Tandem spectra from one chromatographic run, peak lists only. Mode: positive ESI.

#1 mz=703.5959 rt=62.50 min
184.0479(999)
184.8766(26)
339.3364(139)
351.4066(36)
364.2607(517)
365.3370(448)
390.3209(59)
391.4222(48)
392.4580(31)
393.3650(47)
504.5400(27)
562.6092(35)
573.6888(22)
586.6911(36)
591.5142(56)
605.7468(22)
642.8323(29)
643.8101(72)
645.6075(59)
646.7175(27)
647.5778(168)
667.7492(95)
671.6373(23)
684.9346(309)
685.7740(974)
686.6653(154)
695.1614(21)

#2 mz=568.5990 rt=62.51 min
97.1012(7)
111.1167(6)
267.2676(42)
268.2710(45)
296.3305(37)
300.3254(145)
312.3260(12)
328.3575(6)
522.5592(10)
550.5922(17)
568.6004(999)

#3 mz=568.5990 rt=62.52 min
267.3245(230)
268.3100(266)
269.2963(40)
300.3744(999)
301.2974(75)
312.3752(45)
345.4099(90)
356.4398(38)
522.6920(62)
549.7381(92)
550.7130(393)
551.6694(112)

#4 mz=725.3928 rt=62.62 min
333.3890(268)
340.1035(250)
351.4099(999)
352.2987(20)
707.1165(57)
708.4033(678)

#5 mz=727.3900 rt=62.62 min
333.3793(259)
335.3913(213)
340.1297(123)
341.0801(74)
342.0500(251)
342.8412(35)
351.3833(999)
353.4137(563)
551.9436(25)
596.7389(42)
650.6639(21)
670.8979(31)
671.5928(25)
708.0530(30)
708.6958(127)
709.7123(370)
710.4412(889)
711.0913(48)

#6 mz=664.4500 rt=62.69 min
184.0733(24)
309.2780(26)
311.2937(35)
352.3918(23)
495.2647(227)
496.2678(525)
551.3271(224)
552.3306(999)
607.3908(83)
608.3929(757)
664.4572(466)

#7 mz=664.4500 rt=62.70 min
341.3153(25)
342.3053(38)
343.3520(21)
551.4302(28)
552.4301(117)
607.6243(161)
608.4663(999)
609.4319(23)
629.6971(50)
646.7844(63)
647.6248(112)

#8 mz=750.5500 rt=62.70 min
184.1035(999)
185.0881(233)
186.0901(67)
361.3940(36)
364.4011(104)
387.4184(52)
390.4127(97)
392.4396(36)
609.5639(29)
626.7421(498)
707.7435(25)
732.8157(74)

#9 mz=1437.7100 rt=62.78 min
359.2830(494)
599.7987(431)
742.0320(473)
869.9814(314)
874.6194(341)
990.1356(386)
1016.9951(284)
1057.1874(271)
1105.7316(266)
1110.1635(416)
1128.9972(419)
1136.7148(307)
1163.3224(568)
1178.5662(967)
1193.3479(417)
1228.1449(325)
1286.5795(490)
1340.4327(474)
1364.2319(336)
1378.5808(349)
1381.1757(306)
1386.4615(263)
1390.4686(684)
1394.3350(320)
1402.4053(393)
1404.3440(349)
1406.2477(308)
1420.4878(999)

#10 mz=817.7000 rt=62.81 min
184.0427(999)
185.0437(286)
186.0576(91)
799.8372(171)

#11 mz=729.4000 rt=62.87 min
184.1223(40)
251.3077(47)
334.3971(178)
335.4043(240)
340.0291(84)
342.0758(139)
343.0767(141)
352.4144(605)
353.3910(870)
354.3996(141)
355.3719(115)
390.3743(271)
391.3152(106)
393.4447(58)
552.6389(94)
597.7234(55)
598.7728(75)
607.5813(50)
612.8041(165)
668.7312(57)
669.5934(147)
670.6101(90)
693.9668(109)
697.6813(109)
710.0173(113)
710.7330(350)
711.7058(999)
712.4673(887)

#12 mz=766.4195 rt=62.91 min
164.0071(27)
184.0725(464)
186.0767(21)
236.2368(67)
252.2677(97)
264.2677(999)
282.2788(101)
340.3596(26)
586.5916(28)
588.6022(47)
604.6019(39)
625.5180(42)

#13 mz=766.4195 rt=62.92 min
184.1195(76)
264.2674(384)
265.1298(20)
378.2697(52)
389.4218(23)
406.4608(46)
413.4455(28)
574.8549(38)
585.8330(63)
586.7813(999)
588.7267(200)
603.8093(30)
604.7595(205)
625.6144(610)
626.5758(25)
642.7567(24)
668.5468(50)
706.8376(25)
707.8217(82)
708.6804(35)
710.7476(23)
722.8356(20)
723.7670(66)
747.8179(26)
748.8157(123)
749.6843(80)

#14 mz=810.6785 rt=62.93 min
124.9995(25)
146.9813(129)
184.0727(999)
605.5472(45)
627.5236(67)
627.5909(113)
751.5911(52)
810.6758(42)

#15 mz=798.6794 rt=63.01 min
184.0402(999)
184.9445(41)
309.2863(449)
340.3971(61)
407.4186(22)
459.4406(427)
525.5652(67)
613.6438(55)
615.6970(54)
618.7855(114)
636.7936(23)
657.1123(46)
657.7211(686)
658.5582(22)
738.8867(78)
739.6764(865)
740.8879(30)
755.6406(179)
762.8077(22)
765.7924(25)
780.7920(582)
781.7435(64)

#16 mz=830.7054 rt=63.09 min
120.9658(24)
124.9997(32)
164.0072(28)
184.0729(999)
185.0765(211)
186.0771(101)
647.5008(23)

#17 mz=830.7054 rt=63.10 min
184.0634(87)
185.0678(24)
446.4817(24)
645.7511(35)
668.8011(999)
689.7303(45)
770.7145(25)
771.6312(100)
787.7301(120)
812.8516(136)

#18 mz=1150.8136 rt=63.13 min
299.2908(146)
412.4427(105)
501.6110(172)
509.5246(64)
522.3486(78)
523.5686(160)
528.5040(122)
540.5746(169)
542.6030(90)
544.6313(74)
548.5458(199)
560.4291(100)
568.5698(91)
699.7126(68)
742.3918(67)
828.3080(70)
834.9287(82)
911.2106(68)
961.1365(86)
979.0007(116)
997.0646(90)
1019.2046(67)
1021.2975(95)
1061.0809(77)
1091.2639(132)
1119.0170(62)
1133.1090(999)
1134.1345(90)

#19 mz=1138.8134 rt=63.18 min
325.2961(85)
511.4701(100)
514.5234(94)
527.5807(95)
536.5342(73)
542.4058(74)
556.5333(102)
558.5057(100)
602.5723(76)
644.5842(128)
652.9358(117)
729.7817(85)
833.9139(101)
846.8191(73)
854.0260(129)
950.2020(98)
958.8151(121)
961.9375(104)
976.9995(176)
1020.8999(125)
1037.1578(79)
1057.2152(149)
1078.7646(77)
1093.4496(168)
1107.1377(319)
1108.9637(96)
1121.1312(999)
1122.0337(84)

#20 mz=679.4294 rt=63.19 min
511.2509(26)
567.3251(309)
621.9510(20)
622.7462(106)
623.4727(999)
660.8081(56)
661.7281(66)
662.6411(20)

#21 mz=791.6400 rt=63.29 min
184.0171(739)
185.0042(178)
186.0327(42)
605.6666(96)
606.6548(999)
607.5388(30)
650.6040(32)
667.6801(40)
773.8683(92)

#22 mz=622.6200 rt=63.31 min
238.2523(58)
256.2629(139)
264.2680(27)
266.2840(38)
274.2737(56)
282.2787(28)
284.2942(103)
300.2888(28)
302.3048(35)
366.3712(23)
586.5900(63)
604.5998(999)

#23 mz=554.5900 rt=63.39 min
145.1273(23)
173.0868(162)
201.1458(480)
219.1381(35)
255.2784(339)
309.3535(135)
478.7331(23)
494.4688(24)
498.4504(29)
499.4498(68)
501.7439(80)
508.7256(24)
518.6793(41)
519.6570(327)
535.7814(70)
536.7274(278)
537.6376(999)

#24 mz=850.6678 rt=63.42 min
184.0382(771)
184.8525(41)
538.6553(24)
551.5267(39)
667.7236(70)
709.7426(868)
763.6287(36)
790.7394(403)
791.7495(999)
832.8903(38)
833.8693(21)

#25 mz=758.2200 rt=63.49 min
149.0446(269)
167.0551(76)
184.0729(999)
221.0838(206)
223.0633(21)
225.0424(140)
239.0943(128)
281.0507(362)
285.0092(44)
295.1024(39)
299.0612(606)
341.0172(188)
344.9757(49)
355.0693(307)
359.0280(364)
367.3203(31)
415.0358(344)
429.0881(225)
475.0027(34)
503.1063(104)

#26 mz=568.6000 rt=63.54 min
95.0855(9)
97.1011(8)
109.1011(7)
267.2679(115)
268.2712(147)
269.2745(39)
280.2998(5)
282.3153(9)
296.3307(244)
297.3333(6)
298.3101(31)
300.3256(93)
301.3295(6)
312.3255(26)
324.3608(8)
532.5825(11)
534.5594(15)
549.5766(12)
550.5908(57)
568.6010(999)

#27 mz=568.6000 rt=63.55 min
267.3163(970)
268.3152(999)
269.2857(125)
298.3596(34)
300.3732(257)
301.3714(169)
302.3525(32)
312.3884(72)
532.6905(478)
534.6888(117)
549.7458(147)
550.7200(347)
551.7051(76)

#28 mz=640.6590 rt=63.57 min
284.3358(31)
299.3604(24)
312.3843(40)
340.4138(27)
478.6535(34)
492.6790(35)
496.6632(65)
506.6958(35)
508.6941(22)
520.7020(28)
522.6659(24)
524.6581(100)
538.6570(115)
552.7067(109)
566.7150(91)
580.7410(57)
594.7690(35)
604.7424(47)
606.8123(22)
621.9225(24)
622.8015(999)
623.7692(29)

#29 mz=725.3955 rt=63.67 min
333.3770(274)
340.1165(225)
351.3635(999)
352.0909(48)
361.3587(21)
364.4062(104)
365.3070(45)
594.8378(22)
627.7792(40)
666.5289(63)
669.7059(46)
706.7832(122)
708.2344(786)

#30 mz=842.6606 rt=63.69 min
184.0531(999)
185.0834(27)
657.6973(147)
782.7791(53)
783.7023(107)
824.0641(33)
824.9119(128)

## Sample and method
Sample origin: Homo sapiens
Acquired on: LTQ Orbitrap Velos
Preparation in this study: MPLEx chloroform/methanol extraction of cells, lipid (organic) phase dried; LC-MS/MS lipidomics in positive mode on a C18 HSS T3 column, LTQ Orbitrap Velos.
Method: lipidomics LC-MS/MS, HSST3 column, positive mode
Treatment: icMERS-CoV infection
Material: primary lung fibroblasts
Time: 36 h
Data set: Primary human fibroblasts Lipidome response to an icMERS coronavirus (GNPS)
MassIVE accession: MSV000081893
